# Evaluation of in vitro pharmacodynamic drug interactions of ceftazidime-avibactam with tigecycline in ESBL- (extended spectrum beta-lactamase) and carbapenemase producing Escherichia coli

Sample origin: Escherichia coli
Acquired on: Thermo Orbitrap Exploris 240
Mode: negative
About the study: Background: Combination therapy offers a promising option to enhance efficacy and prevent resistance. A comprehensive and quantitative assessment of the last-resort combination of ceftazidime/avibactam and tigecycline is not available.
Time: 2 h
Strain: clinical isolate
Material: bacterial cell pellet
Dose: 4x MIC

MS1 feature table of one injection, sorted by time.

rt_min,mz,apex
1.43,188.0579,2.7e5
1.43,278.1161,2.6e5
1.43,214.0736,2.6e5
1.43,187.0739,2.6e5
1.43,293.1633,2.4e5
1.43,170.0474,2.4e5
1.43,199.0739,2.4e5
1.43,173.0470,2.3e5
1.43,250.0847,2.1e5
1.43,202.0735,2.1e5
1.43,228.0892,2.1e5
1.43,291.1113,2.1e5
1.43,224.0942,2.0e5
1.43,243.1001,1.9e5
1.43,226.0847,1.7e5
1.43,200.0579,1.7e5
1.43,293.1273,1.7e5
1.43,159.0313,1.6e5
1.43,191.0940,1.5e5
1.43,282.1112,1.4e5
1.43,230.1048,1.3e5
1.43,218.1049,1.3e5
1.43,253.1208,1.3e5
1.43,201.0783,1.1e5
1.43,227.0689,1.1e5
1.43,280.1317,1.0e5
1.43,158.0555,1.0e5
1.43,191.0576,7.9e4
1.43,239.0679,7.4e4
1.44,291.2001,4.3e5
1.44,201.1134,3.0e5
1.44,688.9851,1.2e5
1.44,169.0872,8.1e4
1.44,727.5092,7.6e4
1.45,60.0173,2.3e6
1.45,220.1466,6.5e5
1.45,116.0255,6.0e5
1.45,467.1413,3.8e5
1.45,375.1795,3.4e5
1.45,95.0252,3.4e5
1.45,271.2280,3.3e5
1.45,79.0302,3.3e5
1.45,117.0203,1.8e5
1.45,391.1533,1.2e5
1.45,73.2946,1.2e5
1.45,389.1642,1.2e5
1.45,233.1548,1.1e5
1.45,74.0248,9.9e4
1.45,427.1857,9.4e4
1.45,115.0303,8.2e4
1.45,166.0623,8.2e4
1.45,282.0984,8.1e4
1.45,176.0943,7.6e4
1.45,217.0844,7.5e4
1.45,242.1049,7.0e4
1.47,329.1527,8.3e5
1.47,587.3589,7.5e5
1.47,90.0098,6.5e5
1.47,99.0201,5.1e5
1.47,108.0204,4.8e5
1.47,100.9993,4.0e5
1.47,356.1720,2.7e5
1.47,431.2112,1.9e5
1.47,499.2371,1.6e5
1.47,191.1079,1.3e5
1.47,137.0357,1.0e5
1.47,130.0592,9.8e4
1.47,405.2036,8.1e4
1.48,277.1844,3.0e5
1.48,397.2270,1.4e5
1.48,257.2124,1.0e5
1.48,693.9803,9.7e4
1.48,266.0744,9.2e4
1.48,672.9568,8.7e4
1.48,784.5105,6.5e4
1.49,309.1704,1.3e6
1.49,66.0098,1.2e6
1.49,311.1865,9.5e5
1.49,175.0627,4.5e5
1.49,117.0208,3.1e5
1.49,701.9951,3.0e5
1.49,715.0031,2.8e5
1.49,93.0095,2.8e5
1.49,216.0892,2.6e5
1.49,251.1052,2.4e5
1.49,98.0248,1.9e5
1.49,160.0518,1.7e5
1.49,214.1100,1.5e5
1.49,150.0310,1.5e5
1.49,94.0047,1.4e5
1.49,203.0939,1.4e5
1.49,178.0623,1.4e5
1.49,96.0092,1.2e5
1.49,174.0674,1.2e5
1.49,281.1759,1.2e5
1.49,152.0467,1.1e5
1.49,174.0422,1.1e5
1.49,132.0205,1.1e5
1.49,189.0902,8.8e4
1.49,164.0831,8.4e4
1.49,127.0506,7.4e4
1.50,686.9721,4.0e5
1.50,250.1167,3.5e5
1.50,166.0545,3.0e5
1.50,205.1599,2.9e5
1.50,215.1653,2.3e5
1.50,345.1012,1.7e5
1.50,225.0798,1.5e5
1.50,694.9879,1.4e5
1.50,341.2702,1.0e5
1.50,335.1535,9.2e4
1.50,79.6145,8.3e4
1.50,78.0572,7.4e4
1.51,116.9286,1.7e6
1.51,243.1966,4.4e5
1.51,239.1290,2.3e5
1.51,199.1341,1.9e5
1.51,674.9706,1.3e5
1.51,469.3651,8.9e4
1.51,389.2916,6.9e4
1.51,88.0040,6.9e4
1.52,270.2076,4.0e5
1.52,313.2385,1.7e5
1.52,699.4781,1.7e5
1.52,102.0643,9.3e4
1.52,327.2543,7.2e4
1.53,131.0364,2.0e6
1.53,249.1133,1.9e6
1.53,133.0521,1.5e6
1.53,130.0412,1.4e6
1.53,109.0408,1.2e6
1.53,157.0521,1.2e6
1.53,172.0630,1.0e6
1.53,121.0521,9.4e5
1.53,122.0361,6.2e5
1.53,116.0255,6.2e5
1.53,105.0459,3.5e5
1.53,82.0299,3.5e5
1.53,161.0834,3.2e5
1.53,158.0474,2.8e5
1.53,672.4550,1.5e5
1.53,182.9887,1.3e5
1.53,295.1375,9.8e4
1.53,197.1549,8.9e4
1.54,92.0255,1.2e6
1.54,91.0302,1.2e6
1.54,118.0412,8.8e5
1.54,132.0568,8.3e5
1.54,79.9437,6.8e5
1.54,236.0964,6.7e5
1.54,104.0255,4.2e5
1.54,148.0518,3.9e5
1.54,97.0408,3.7e5
1.54,134.0361,3.1e5
1.54,295.1551,2.3e5
1.54,85.9997,2.1e5
1.54,117.9288,1.9e5
1.54,355.1956,1.5e5
1.54,80.0552,1.5e5
1.54,829.5199,9.2e4
1.55,717.4709,1.4e6
1.55,731.4865,1.3e6
1.55,83.0584,1.3e6
1.55,787.5487,7.7e5
1.55,90.0098,5.5e5
1.55,67.0302,5.2e5
1.55,99.0201,5.1e5
1.55,69.0095,4.7e5
1.55,185.1185,4.6e5
1.55,81.5011,4.0e5
1.55,83.1699,3.5e5
1.55,82.8345,3.4e5
1.55,279.1603,3.1e5
1.55,229.1810,2.3e5
1.55,83.0580,2.1e5
1.55,85.9491,2.0e5
1.55,743.4863,2.0e5
1.55,771.5175,1.9e5
1.55,713.4941,1.9e5
1.55,353.2007,1.9e5
1.55,141.0922,1.5e5
1.55,81.6126,1.4e5
1.55,685.4624,1.3e5
1.55,727.5097,9.6e4
1.55,381.2322,8.4e4
1.56,707.4868,1.8e6
1.56,255.1240,1.7e6
1.56,705.4706,1.7e6
1.56,145.0521,1.4e6
1.56,665.4398,7.0e5
1.56,679.4548,7.0e5
1.56,700.9878,4.4e5
1.56,341.1796,2.9e5
1.56,277.1445,2.3e5
1.56,135.0201,1.4e5
1.56,235.0978,1.4e5
1.56,63.9926,1.2e5
1.56,680.9723,1.1e5
1.56,247.1375,1.0e5
1.56,663.4240,9.8e4
1.57,200.9996,2.2e6
1.57,845.6574,1.2e6
1.57,202.9967,8.3e5
1.57,327.1640,2.3e5
1.57,309.1749,1.6e5
1.58,209.1548,2.2e6
1.58,215.0055,1.9e6
1.58,269.1396,1.7e6
1.58,313.0358,1.2e6
1.58,206.9600,9.7e5
1.58,645.4497,4.9e5
1.58,208.9582,4.7e5
1.58,273.1345,3.4e5
1.58,285.1343,3.2e5
1.58,241.1447,2.4e5
1.58,183.1392,1.5e5
1.58,256.1556,1.5e5
1.59,660.4605,2.2e6
1.59,203.8691,2.2e6
1.59,495.2732,2.2e6
1.59,173.1185,2.1e6
1.59,130.9313,2.1e6
1.59,205.8673,2.1e6
1.59,177.0923,2.0e6
1.59,674.4760,1.9e6
1.59,700.4908,1.7e6
1.59,200.0931,1.7e6
1.59,196.9721,1.6e6
1.59,101.0245,1.6e6
1.59,125.9004,1.6e6
1.59,187.1342,1.5e6
1.59,149.9449,1.4e6
1.59,85.0296,1.4e6
1.59,730.5399,1.4e6
1.59,686.4753,1.3e6
1.59,103.9568,1.2e6
1.59,676.4924,1.2e6
1.59,459.2062,1.2e6
1.59,218.9915,1.1e6
1.59,228.1606,1.0e6
1.59,125.8992,1.0e6
1.59,227.1290,1.0e6
1.59,167.0385,9.7e5
1.59,266.0745,9.6e5
1.59,634.4452,9.2e5
1.59,183.1028,8.9e5
1.59,159.1029,7.3e5
1.59,321.1378,7.0e5
1.59,351.1856,6.9e5
1.59,455.2420,6.8e5
1.59,201.1497,6.5e5
1.59,169.0872,6.2e5
1.59,156.1032,5.9e5
1.59,648.4607,5.9e5
1.59,127.8974,5.9e5
1.59,207.8655,5.6e5
1.59,227.0928,5.4e5
1.59,257.1396,5.3e5
1.59,76.4999,5.2e5
1.59,105.9550,5.0e5
1.59,213.1134,4.9e5
1.59,277.1229,4.8e5
1.59,163.0767,4.8e5
1.59,203.9397,4.5e5
1.59,292.8724,4.4e5
1.59,187.0977,4.3e5
1.59,199.0978,4.2e5
1.59,311.1868,4.2e5
1.59,205.0871,4.2e5
1.59,155.0716,4.0e5
1.59,237.1133,3.9e5
1.59,275.0113,3.8e5
1.59,96.9602,3.8e5
1.59,294.8703,3.5e5
1.59,292.8019,3.5e5
1.59,229.1447,3.4e5
1.59,78.0572,3.2e5
1.59,435.2525,3.2e5
1.59,211.1341,3.1e5
1.59,131.0715,3.0e5
1.59,215.1289,2.9e5
1.59,243.1240,2.7e5
1.59,756.5536,2.6e5
1.59,171.9579,2.5e5
1.59,241.0306,2.4e5
1.59,267.0907,2.4e5
1.59,127.0766,2.3e5
1.59,199.9528,2.1e5
1.59,325.1660,2.1e5
1.59,143.0715,2.0e5
1.59,245.1395,2.0e5
1.59,225.1498,1.9e5
1.59,203.1290,1.8e5
1.59,193.0872,1.7e5
1.59,241.9684,1.6e5
1.59,71.0139,1.5e5
1.59,391.1801,1.3e5
1.59,73.6093,1.3e5
1.60,405.6601,1.7e6
1.60,303.7656,1.7e6
1.60,125.0358,1.7e6
1.60,247.8431,1.6e6
1.60,269.8896,1.5e6
1.60,399.6665,1.5e6
1.60,245.8451,1.3e6
1.60,271.8878,1.1e6
1.60,216.8304,1.1e6
1.60,301.7676,1.0e6
1.60,305.7636,1.0e6
1.60,227.7938,6.7e5
1.60,169.0984,6.6e5
1.60,157.0872,6.5e5
1.60,336.7760,6.2e5
1.60,251.0594,5.8e5
1.60,249.8408,5.6e5
1.60,325.8123,5.3e5
1.60,240.8757,5.1e5
1.60,325.1197,5.1e5
1.60,492.3098,5.1e5
1.60,259.1089,4.4e5
1.60,307.7614,3.2e5
1.60,218.8283,2.7e5
1.60,201.1134,2.4e5
1.60,136.8629,1.9e5
1.60,239.9702,1.7e5
1.61,101.0609,1.8e6
1.61,132.8680,1.4e6
1.61,241.0832,4.5e5
1.61,214.1450,1.9e5
1.61,158.8711,1.1e5
1.62,61.0181,2.3e6
1.62,424.2476,7.0e5
1.62,87.0452,5.8e5
1.62,277.0599,1.3e5
1.63,141.0171,9.5e5
1.63,641.0904,6.8e4
1.63,199.0072,6.6e4
1.64,129.0195,4.5e5
1.64,412.3187,1.2e5
1.64,422.2320,7.5e4
1.65,249.1358,1.8e6
1.65,169.8337,1.0e6
1.65,134.8948,4.2e5
1.65,285.1126,1.1e5
1.66,65.0146,9.4e5
1.66,171.8319,3.8e5
1.66,93.0346,2.1e5
1.66,196.0713,7.8e4
1.67,167.8369,1.1e6
1.67,91.0554,3.2e5
1.67,173.8293,1.6e5
1.67,136.8918,1.0e5
1.68,163.0403,1.4e6
1.68,130.0592,3.5e5
1.68,186.1137,2.7e5
1.68,335.1173,7.6e4
1.71,123.9022,4.6e5
1.71,245.0293,2.4e5
1.71,133.9919,1.1e5
1.72,112.0171,2.9e5
1.72,265.1480,1.6e5
1.72,153.0229,1.3e5
1.72,208.9186,1.1e5
1.72,193.0232,1.1e5
1.72,261.0032,1.0e5
1.72,269.0702,6.9e4
1.72,210.9165,6.7e4
1.73,169.8338,9.8e5
1.73,136.8633,3.0e5
1.75,145.0872,1.2e5
1.76,180.0338,1.7e5
1.77,328.1688,8.5e4
1.77,160.9357,8.0e4
1.78,106.0412,1.5e6
1.78,107.0365,9.6e4
1.78,145.0521,8.9e4
1.78,132.0569,8.1e4
1.79,211.0977,8.6e4
1.79,173.0206,8.2e4
1.79,197.0127,6.9e4
1.80,155.8743,3.9e5
1.80,157.8724,1.3e5
1.80,315.0949,1.1e5
1.81,181.0178,2.6e5
1.82,65.0146,6.8e5
1.82,136.8633,3.7e5
1.82,233.1045,1.3e5
1.83,134.8663,3.8e5
1.84,334.1623,8.3e4
1.85,271.1665,2.2e5
1.86,171.0123,5.2e5
1.86,267.0922,8.4e4
1.87,208.9348,2.0e5
1.88,132.8680,1.6e6
1.88,134.8651,8.2e5
1.88,136.8633,3.7e5
1.88,263.0442,8.0e4
1.88,228.2051,6.3e4
1.89,253.2174,9.9e5
1.89,203.0352,1.2e5
